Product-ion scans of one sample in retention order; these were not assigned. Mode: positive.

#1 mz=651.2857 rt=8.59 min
116.0826   65, 135.0798   55, 191.1320   63, 201.2096   63, 219.1467   65, 262.1117   71, 307.1601   63, 309.6895   55, 335.7592   57, 337.1059   1000, 338.1084   243, 383.3320   55, 409.2144   55, 648.4843   84

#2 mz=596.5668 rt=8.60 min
95.0834   116, 133.0849   155, 177.1061   184, 183.2095   170, 219.2201   141, 265.1429   121, 265.1689   146, 317.9241   121, 327.2012   204, 328.1998   131, 385.3711   238, 514.1313   121, 579.4843   1000, 580.4841   296

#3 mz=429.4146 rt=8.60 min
105.0735   605, 107.0865   558, 131.0818   581, 141.0920   1000, 142.1180   558, 144.1113   628, 160.1218   558, 215.0918   605, 243.1653   558, 303.2672   558, 393.2362   558, 393.3387   698, 408.3860   558, 411.3551   744

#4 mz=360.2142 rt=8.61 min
105.0329   246, 163.0752   1000, 164.0784   132

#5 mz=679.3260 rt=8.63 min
283.2671   66, 337.1071   545, 338.1093   117, 365.1343   1000, 366.1395   166, 367.1449   63, 676.6061   100

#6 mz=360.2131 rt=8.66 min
105.0330   332, 106.0374   59, 163.0751   1000, 164.0788   152

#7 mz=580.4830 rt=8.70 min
115.1108   106, 117.0902   123, 173.1528   251, 269.7192   125, 369.2547   108, 568.9323   357, 569.4348   581, 569.9346   352, 571.4113   215, 571.9098   188, 577.4491   660, 577.9469   1000, 578.4478   304, 578.9534   145

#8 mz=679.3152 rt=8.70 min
283.2644   87, 331.7198   43, 337.1043   574, 338.1068   149, 365.1369   1000, 366.1393   342, 367.1428   49, 676.6133   75, 677.4999   76

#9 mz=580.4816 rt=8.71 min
115.1107   181, 173.1516   347, 214.1576   189, 269.7148   255, 568.9308   142, 569.4329   392, 569.9283   119, 571.4138   251, 571.9104   152, 572.4092   131, 577.4449   657, 577.9495   1000, 578.4532   532, 578.9474   209

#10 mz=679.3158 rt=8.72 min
163.0764   44, 269.1628   44, 283.2646   56, 337.1045   615, 338.1059   95, 339.1082   58, 365.1353   1000, 365.1961   60, 366.1379   249, 367.1434   83, 481.3063   46, 607.9938   48, 660.5519   51, 677.5926   63

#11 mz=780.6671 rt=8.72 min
115.1118   466, 117.0905   726, 157.1192   342, 173.1518   1000, 330.2762   315, 337.1044   657, 338.1078   452, 365.1322   370, 372.2555   342, 465.3682   425, 466.3797   315, 646.2499   370, 778.5893   466, 778.6934   356

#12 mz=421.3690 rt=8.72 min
112.1152   304, 151.0699   348, 155.0871   333, 167.0306   362, 171.1388   275, 195.1217   493, 226.9500   319, 253.1027   348, 263.1231   319, 283.2654   333, 335.1688   333, 337.1072   1000, 338.1136   362, 372.1481   319

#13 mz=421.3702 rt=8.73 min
141.9568   314, 149.0241   1000, 155.0846   221, 164.1395   267, 171.1363   256, 175.0312   291, 189.1714   267, 193.1410   279, 197.1462   279, 311.2517   291, 337.1056   767, 367.3271   244, 378.3262   267, 407.3385   500

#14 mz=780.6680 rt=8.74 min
115.1123   409, 117.0905   733, 173.1525   1000, 234.1777   395, 283.2621   409, 337.1059   634, 365.1347   803, 465.3750   507, 466.3553   507, 471.3044   479, 755.2851   366, 777.7333   380, 778.6316   493, 778.6646   380

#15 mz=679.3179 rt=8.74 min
141.1132   59, 233.1746   40, 261.1016   51, 283.2646   61, 337.1031   600, 338.1034   70, 339.1027   40, 365.1352   1000, 366.1371   244, 367.1393   40, 677.6027   50

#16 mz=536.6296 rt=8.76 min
116.1061   298, 130.1206   358, 136.1077   358, 144.1423   343, 205.9299   328, 225.1088   358, 226.9321   313, 228.2279   358, 253.2003   418, 284.2969   1000, 295.1607   358, 326.3459   373, 328.0615   313, 365.1422   552

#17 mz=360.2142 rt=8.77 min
105.0328   349, 106.0379   43, 163.0753   1000, 164.0792   113

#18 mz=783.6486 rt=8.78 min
108.0868   82, 115.1125   161, 173.1543   107, 289.2389   92, 305.1746   84, 337.0973   179, 365.1323   179, 366.1382   115, 369.2504   84, 772.5770   107, 780.5948   1000, 781.0922   870, 781.5963   529, 782.0920   302

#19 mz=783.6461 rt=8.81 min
115.1128   114, 117.0893   122, 173.1537   194, 289.2394   65, 291.2084   73, 337.1061   315, 338.1073   83, 365.1418   82, 471.3079   609, 472.3132   155, 780.5941   932, 781.0953   1000, 781.5948   396, 782.0966   174

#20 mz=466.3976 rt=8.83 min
105.0342   156, 149.0593   1000, 150.0618   131, 163.0748   55, 183.0309   44, 269.2478   54, 270.2456   62, 283.2617   917, 284.2664   212, 297.8727   40, 445.3543   42

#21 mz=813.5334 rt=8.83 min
169.0490   42, 172.1629   45, 328.2096   42, 365.1343   1000, 366.1371   253, 471.3080   439, 472.3120   312, 473.3114   62, 810.6392   62, 811.6387   43, 811.6987   73

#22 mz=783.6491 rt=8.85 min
115.1126   72, 117.0901   89, 173.1523   98, 175.1340   97, 231.1926   70, 299.2399   64, 337.1062   287, 365.1369   124, 471.3082   252, 472.3173   101, 780.5923   654, 781.0980   1000, 781.5927   418, 782.0971   251

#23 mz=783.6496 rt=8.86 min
115.1115   140, 117.0926   63, 159.1355   43, 173.1508   203, 175.1354   47, 231.1974   62, 365.1340   277, 429.2905   79, 772.0836   68, 772.5863   58, 780.5928   1000, 781.0953   923, 781.5961   646, 782.0992   275

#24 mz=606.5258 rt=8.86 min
115.1105   429, 173.1545   905, 261.1059   295, 269.2494   390, 337.1075   343, 365.1366   714, 366.1377   448, 597.9537   1000, 598.4645   628, 598.9558   562, 599.9512   362, 600.4327   743, 603.4970   257, 604.4868   257

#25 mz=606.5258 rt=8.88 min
115.1128   315, 117.0927   211, 173.1549   592, 231.1993   239, 265.1397   192, 327.7519   211, 365.1342   596, 366.1434   225, 597.9543   1000, 598.4529   568, 598.9539   366, 599.4556   375, 600.4306   235, 600.9312   268

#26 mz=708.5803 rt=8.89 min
269.2443   156, 327.0831   154, 365.1352   1000, 366.1365   374, 383.1372   144, 384.1453   95, 439.2010   144, 440.2130   135, 441.2010   135, 495.2633   213, 663.4529   213, 664.4638   99, 665.4412   80, 708.5865   66

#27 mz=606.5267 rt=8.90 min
115.1124   260, 117.0892   214, 173.1550   414, 175.1325   256, 243.1759   205, 261.1136   298, 269.7149   237, 365.1320   512, 366.1372   233, 597.9538   1000, 598.4577   744, 598.9575   219, 600.4310   307, 601.4335   181

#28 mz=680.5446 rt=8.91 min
251.0411   84, 327.0771   342, 337.1052   581, 338.1078   127, 365.1362   1000, 366.1384   355, 383.1408   558, 384.1406   219, 439.2039   402, 495.2661   183, 607.3853   132, 663.4531   903, 664.4555   581, 665.4745   119

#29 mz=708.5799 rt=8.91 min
251.0484   104, 269.2478   145, 327.0790   163, 365.1371   1000, 366.1388   295, 383.1384   399, 384.1453   98, 439.2021   475, 440.2092   159, 441.2065   73, 495.2663   169, 663.4517   387, 664.4612   198, 665.4623   90

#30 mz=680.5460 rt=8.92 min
327.0770   255, 337.1041   430, 338.1077   111, 365.1353   778, 366.1368   199, 383.1426   411, 384.1465   114, 439.2021   328, 440.2062   182, 495.2657   240, 607.3871   112, 663.4539   1000, 664.4568   516, 665.4580   168

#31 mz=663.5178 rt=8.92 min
214.1528   140, 233.1701   193, 251.0451   268, 269.2456   218, 327.0767   1000, 383.1401   795, 384.1448   193, 439.2007   638, 440.2058   177, 495.2627   189, 551.3263   210, 607.3892   498, 608.3960   235, 661.4586   165

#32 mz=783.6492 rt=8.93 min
115.1125   111, 117.0910   114, 173.1534   275, 175.1331   48, 231.1957   78, 233.1718   75, 311.2234   48, 365.1370   103, 385.8040   44, 780.5898   973, 781.0922   1000, 781.5933   451, 781.7927   46, 782.0953   168

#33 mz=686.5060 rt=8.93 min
203.1377   400, 214.1481   369, 247.2004   400, 255.2268   385, 267.2239   431, 307.2704   400, 309.2732   415, 384.2005   369, 649.5151   385, 665.4678   1000, 666.4526   492, 669.5928   539, 682.5848   477, 683.5168   385

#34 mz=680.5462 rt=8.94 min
251.0473   78, 327.0779   242, 337.1046   219, 365.1364   406, 366.1385   95, 383.1401   420, 384.1435   106, 439.2021   357, 440.2062   82, 495.2642   135, 607.3896   112, 663.4525   1000, 664.4559   493, 665.4604   166

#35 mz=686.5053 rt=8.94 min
93.0681   625, 184.8889   625, 253.1944   675, 329.8612   625, 348.2237   650, 372.7625   600, 408.7519   650, 497.2730   925, 518.3564   750, 603.4939   725, 647.3378   625, 655.5286   625, 665.4541   1000, 666.4637   950

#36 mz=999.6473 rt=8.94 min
337.1044   1000, 338.1072   343, 339.1118   60, 664.4642   43, 685.4321   250, 686.4373   110

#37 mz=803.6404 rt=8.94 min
112.0876   249, 113.0934   91, 141.1134   1000, 142.1150   234, 173.1498   87, 283.2632   279, 335.2238   87, 363.1609   106, 495.2708   298, 495.4643   94, 551.3365   109, 663.4543   94, 733.5145   170, 734.5612   87

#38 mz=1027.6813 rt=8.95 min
243.0936   54, 365.1368   1000, 366.1386   384, 367.1460   86, 496.2749   87, 664.4525   43, 665.4419   41, 685.4351   163, 686.4480   61, 687.4392   66

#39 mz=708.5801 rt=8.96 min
327.0767   558, 328.0793   110, 365.1352   882, 366.1366   203, 383.1417   784, 384.1435   197, 439.2022   1000, 440.2058   350, 495.2651   449, 496.2709   110, 607.3880   144, 663.4524   899, 664.4565   637, 665.4566   161

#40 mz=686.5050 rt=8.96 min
157.1243   375, 227.2318   273, 264.1855   307, 272.2053   284, 277.1350   318, 302.2224   273, 330.2295   307, 384.1475   432, 528.8112   318, 603.5264   273, 665.4594   932, 666.4653   1000, 684.8253   296, 686.5117   307

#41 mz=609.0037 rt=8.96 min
115.1107   205, 117.0924   194, 173.1539   350, 175.1309   269, 299.7456   121, 597.9576   520, 598.4530   257, 598.9555   234, 599.4597   118, 600.9527   110, 601.4305   208, 606.4698   931, 606.9673   1000, 607.4694   668

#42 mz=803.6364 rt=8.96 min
98.0709   123, 112.0865   384, 141.1140   1000, 283.2596   120, 295.2256   87, 373.1848   98, 383.1499   134, 439.2021   127, 495.2679   250, 496.2657   207, 551.3235   141, 663.4428   112, 733.5026   185, 801.5638   109

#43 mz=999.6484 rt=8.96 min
337.1044   1000, 338.1088   187, 339.1118   74, 685.4348   141, 686.4459   83

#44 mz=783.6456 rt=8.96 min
115.1116   140, 116.1142   52, 117.0904   86, 173.1519   179, 365.1298   46, 772.5738   52, 780.5898   541, 781.0924   1000, 781.5943   551, 782.0992   222

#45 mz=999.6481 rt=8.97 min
337.1054   1000, 338.1075   257, 339.1107   40, 685.4336   146, 686.4412   48

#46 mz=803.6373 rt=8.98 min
112.0884   251, 136.0613   82, 141.1139   1000, 439.2014   94, 440.2075   96, 441.2095   94, 495.2679   164, 496.2654   117, 640.5749   117, 664.4575   102, 733.5031   243, 734.5157   120, 735.5105   79, 800.6144   96

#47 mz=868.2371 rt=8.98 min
115.1138   526, 117.0893   232, 129.0930   284, 133.0892   242, 173.1530   1000, 213.1163   242, 233.1758   611, 261.1917   232, 289.2401   453, 341.2317   242, 365.1381   368, 557.4130   295, 615.5039   253, 866.6865   568

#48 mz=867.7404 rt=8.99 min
115.1120   625, 117.0910   846, 173.1507   1000, 175.1326   462, 176.1301   260, 177.1210   288, 231.1970   356, 256.2348   231, 289.2359   336, 748.9496   240, 859.1321   269, 864.1618   308, 865.6160   298, 865.7021   240

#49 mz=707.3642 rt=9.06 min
365.1365   1000, 366.1386   189, 367.1391   49, 495.2661   162, 496.2695   82, 551.3270   243, 552.3354   105, 607.3895   282, 608.3914   163, 609.4027   64, 663.4545   169, 664.4523   66, 704.6110   48, 704.6443   63

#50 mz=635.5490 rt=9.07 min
115.1086   603, 173.1499   562, 197.1575   452, 283.2614   822, 299.2365   425, 330.2297   397, 481.8785   397, 626.9735   507, 627.4667   657, 627.9771   493, 629.4500   1000, 632.5707   479, 633.4838   452, 633.5737   397

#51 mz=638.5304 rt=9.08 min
173.1528   226, 214.1505   147, 269.7186   194, 272.6977   124, 626.9893   217, 627.9763   180, 629.4551   258, 629.9399   171, 635.4875   848, 635.9908   1000, 636.4888   936, 636.8130   198, 637.0121   180, 638.5392   147

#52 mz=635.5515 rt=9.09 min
115.1125   516, 117.0922   432, 173.1547   822, 175.1287   330, 231.1996   330, 283.2639   584, 337.1043   457, 626.9738   1000, 627.4777   627, 627.9918   457, 629.4534   390, 629.9592   635, 633.4880   424, 633.5755   314

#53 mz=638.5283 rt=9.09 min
115.1105   170, 117.0906   326, 173.1513   208, 233.1744   227, 295.1549   197, 347.2839   155, 365.1450   140, 627.4703   155, 635.4882   1000, 635.5754   216, 635.9896   993, 636.4861   477, 636.9852   330, 638.5355   246

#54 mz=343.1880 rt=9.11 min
105.0334   234, 106.0378   66, 123.9383   84, 147.1177   62, 163.0749   1000, 164.0756   137, 207.1417   72, 223.1057   62, 264.2341   69, 291.1947   72, 293.1728   62, 325.2121   72, 341.2672   66, 341.3985   66

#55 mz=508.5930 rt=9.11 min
107.0845   358, 153.1250   388, 163.0715   716, 251.1960   373, 256.2639   1000, 284.2974   328, 337.1100   373, 338.1040   328, 421.9007   373, 423.0900   343, 423.3354   358, 443.3087   328, 465.3862   358, 491.4627   403

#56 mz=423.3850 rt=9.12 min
132.9942   253, 133.0860   264, 135.1168   220, 183.2111   242, 195.1239   495, 205.1946   231, 231.2116   209, 236.0987   220, 337.1043   1000, 338.1059   297, 375.3083   209, 379.3448   187, 421.2964   209, 421.3616   275

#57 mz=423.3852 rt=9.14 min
125.1276   200, 127.1126   253, 161.1424   221, 167.0333   232, 243.1527   253, 253.9165   200, 269.2217   200, 290.1843   211, 337.1044   1000, 339.1852   221, 348.1939   232, 377.3292   274, 385.2299   200, 421.3251   242

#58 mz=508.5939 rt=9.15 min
101.0767   412, 105.0348   451, 110.0971   451, 170.0223   431, 184.1676   510, 200.2038   470, 205.1432   510, 256.2640   1000, 257.2657   412, 272.2611   412, 284.2919   784, 285.2958   412, 365.1356   627, 366.1469   529

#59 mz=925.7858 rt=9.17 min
115.1099   63, 157.1218   53, 173.1544   81, 309.2807   112, 396.9236   41, 585.4778   44, 922.0086   1000, 922.7426   68, 922.7849   53, 923.0144   449, 924.0320   97

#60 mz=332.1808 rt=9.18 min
105.0334   146, 149.0594   1000, 150.0613   147

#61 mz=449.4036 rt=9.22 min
107.9679   529, 109.0606   415, 141.1129   415, 141.1621   378, 142.1204   529, 149.0242   396, 192.9450   453, 193.0555   359, 226.9487   547, 277.9169   359, 310.2842   359, 365.1408   1000, 405.3675   472, 447.2990   359

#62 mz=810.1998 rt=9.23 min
117.0923   347, 118.0942   300, 173.1571   273, 227.1976   187, 231.1933   260, 269.7081   207, 283.2621   487, 337.1231   247, 365.1355   673, 366.1432   247, 801.1033   187, 807.5351   180, 808.6020   287, 808.6879   1000

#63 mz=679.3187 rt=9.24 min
241.2170   51, 255.2313   44, 269.2453   41, 283.2637   78, 297.2757   70, 337.1046   637, 338.1073   119, 365.1361   1000, 366.1385   344, 367.1432   43, 663.4592   49, 675.5906   55, 676.6067   56, 677.6078   47

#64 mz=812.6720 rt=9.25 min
115.1095   160, 173.1547   129, 231.1934   150, 233.1755   103, 337.1021   139, 365.1353   284, 487.3260   80, 799.7005   82, 801.1144   98, 808.6777   124, 809.6124   696, 810.1137   1000, 810.6162   675, 811.1133   219

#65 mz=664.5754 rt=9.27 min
115.1082   312, 173.1556   535, 233.1735   303, 255.2299   277, 269.2462   322, 338.1041   286, 353.0737   294, 439.1946   312, 655.9940   473, 657.0056   411, 662.1645   419, 662.4458   411, 662.5874   1000, 662.8564   419

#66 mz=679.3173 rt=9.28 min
241.2144   44, 337.1053   497, 338.1041   109, 365.1343   1000, 366.1380   205, 367.1382   71, 439.1946   50, 677.6084   41

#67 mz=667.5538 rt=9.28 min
115.1119   197, 117.0902   116, 173.1535   119, 231.1926   166, 233.1707   106, 337.0995   125, 347.2782   119, 496.2568   112, 655.9914   200, 656.4968   116, 656.9795   150, 664.5014   1000, 665.0095   797, 665.5090   534

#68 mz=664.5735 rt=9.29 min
115.1102   406, 117.0910   552, 173.1528   1000, 175.1319   302, 269.2498   636, 301.7149   292, 353.0796   344, 655.9940   386, 656.4785   521, 656.5207   406, 658.4786   427, 658.9692   604, 661.5023   375, 662.5919   438

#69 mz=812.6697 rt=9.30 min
115.1096   161, 117.0916   96, 173.1526   168, 175.1350   122, 283.2597   74, 298.7408   124, 337.1028   136, 365.1367   90, 499.3420   196, 500.3521   90, 809.6122   797, 810.1146   1000, 810.6158   465, 811.1212   293

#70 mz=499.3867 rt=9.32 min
105.0451   889, 141.1220   1000, 143.0750   704, 163.0716   852, 220.2196   741, 226.9545   741, 260.9382   889, 276.0540   704, 297.2794   741, 303.0391   778, 351.0422   741, 362.9206   815, 452.3595   667, 485.3595   704

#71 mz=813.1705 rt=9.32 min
115.1098   156, 117.0901   204, 173.1548   202, 231.1934   164, 337.1043   339, 338.1124   110, 365.1363   110, 499.3358   545, 500.3408   194, 809.6141   648, 810.1187   1000, 810.6175   804, 811.1198   434, 811.6237   103

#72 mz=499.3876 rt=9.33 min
143.0653   487, 197.1546   564, 228.1349   513, 243.9504   641, 254.1351   641, 258.2820   487, 259.9335   641, 260.9347   1000, 261.0985   487, 271.1107   487, 283.2054   513, 329.0022   666, 466.3965   744, 485.3589   564

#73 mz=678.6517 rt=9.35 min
255.2307   102, 256.2332   41, 337.1045   516, 338.1077   109, 365.1347   1000, 366.1385   251, 676.6060   61

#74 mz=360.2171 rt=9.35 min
105.0333   327, 163.0751   1000, 164.0777   104

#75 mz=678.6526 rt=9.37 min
255.2319   151, 256.2304   57, 283.2615   82, 337.1038   542, 338.1051   107, 365.1343   1000, 366.1382   221, 676.6141   75

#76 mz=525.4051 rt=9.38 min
97.1007   337, 123.1184   313, 142.1180   301, 161.1121   301, 192.9394   337, 233.9922   301, 237.2182   289, 281.2425   482, 289.1455   289, 313.2792   301, 522.5635   988, 522.5934   1000, 523.5576   747, 523.5930   494

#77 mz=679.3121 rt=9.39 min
255.2303   68, 337.1043   521, 338.1074   141, 365.1346   1000, 366.1404   241, 677.5480   41

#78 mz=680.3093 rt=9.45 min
337.1039   467, 338.1084   104, 365.1351   1000, 366.1377   282, 367.1419   41, 678.6135   46

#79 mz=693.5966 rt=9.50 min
117.0974   377, 173.1476   468, 231.1969   1000, 255.2320   935, 298.7352   338, 381.1074   416, 443.8535   338, 638.7217   351, 690.5411   675, 690.6219   519, 691.5352   403, 691.5767   377, 691.6262   416, 691.8915   377

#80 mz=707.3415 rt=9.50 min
226.9505   46, 227.1992   50, 255.2313   111, 283.2630   177, 285.2774   43, 323.2897   52, 365.1355   1000, 366.1393   229, 704.6158   42

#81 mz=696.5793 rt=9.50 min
115.1111   248, 173.1501   248, 231.1974   193, 269.7135   120, 281.2431   153, 311.2937   128, 381.1072   131, 685.0112   237, 687.5101   157, 693.5325   920, 693.6104   168, 694.0319   1000, 694.5281   460, 695.0366   332

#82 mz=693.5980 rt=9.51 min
115.1104   607, 116.1213   290, 117.0924   710, 173.1534   654, 255.2310   374, 281.2445   327, 309.2279   290, 309.2773   869, 381.1038   626, 383.1220   346, 685.0209   504, 685.5183   1000, 686.0151   430, 691.5309   523

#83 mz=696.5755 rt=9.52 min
115.1101   79, 117.0919   107, 173.1531   101, 281.2465   93, 307.2540   77, 309.2767   179, 337.1040   101, 377.2331   97, 381.1064   116, 685.0103   97, 693.5299   1000, 694.0281   805, 694.5343   542, 695.0280   264

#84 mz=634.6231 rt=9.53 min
140.0823   84, 161.1326   84, 199.1680   194, 227.1999   208, 253.2190   112, 255.2310   1000, 256.2349   216, 281.2417   90, 283.2624   261, 284.2623   101, 309.2747   79, 365.1313   93, 631.4277   101, 632.5854   219

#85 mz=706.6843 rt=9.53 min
113.1284   49, 173.1558   45, 227.2022   78, 255.2332   146, 281.2498   70, 283.2617   344, 284.2669   89, 309.2785   47, 365.1344   1000, 366.1374   291, 367.1423   75, 367.2365   64, 703.6153   50, 704.6071   49

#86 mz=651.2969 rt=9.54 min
255.2317   115, 337.1056   1000, 338.1083   251, 339.1106   60, 648.5726   55, 648.9667   46

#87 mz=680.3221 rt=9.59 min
337.1039   443, 338.1074   123, 365.1367   1000, 366.1400   202, 367.1355   43

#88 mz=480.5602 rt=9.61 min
111.1134   323, 124.1110   385, 133.0870   339, 141.1146   1000, 146.0584   369, 175.0366   431, 207.2504   354, 218.9083   339, 239.1527   385, 257.2797   415, 397.9741   415, 435.3528   523, 435.3819   508, 466.3708   431

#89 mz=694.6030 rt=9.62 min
115.1120   339, 173.1541   1000, 255.2313   483, 281.2495   280, 283.2661   483, 284.2672   297, 381.1065   331, 487.3279   297, 685.0222   466, 686.0179   297, 687.4807   288, 691.6009   288, 692.5951   576, 694.6043   364

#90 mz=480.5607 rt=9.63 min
111.0819   300, 117.1110   275, 141.1136   1000, 142.1203   275, 158.9665   263, 178.8797   250, 243.9431   438, 245.9295   263, 256.2638   900, 270.9765   287, 414.2735   250, 431.0281   275, 466.3664   263, 478.2798   250

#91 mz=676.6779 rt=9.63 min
233.1706   40, 255.2294   42, 283.2626   141, 337.1048   810, 338.1091   187, 342.2424   43, 365.1357   1000, 366.1396   237, 439.1932   46, 663.4297   40, 673.4860   44, 674.5067   56, 674.5786   44

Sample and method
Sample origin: Homo sapiens
MS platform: maXis
Preparation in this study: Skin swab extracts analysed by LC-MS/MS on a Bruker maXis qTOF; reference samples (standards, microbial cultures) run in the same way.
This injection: material: skin swab
Title: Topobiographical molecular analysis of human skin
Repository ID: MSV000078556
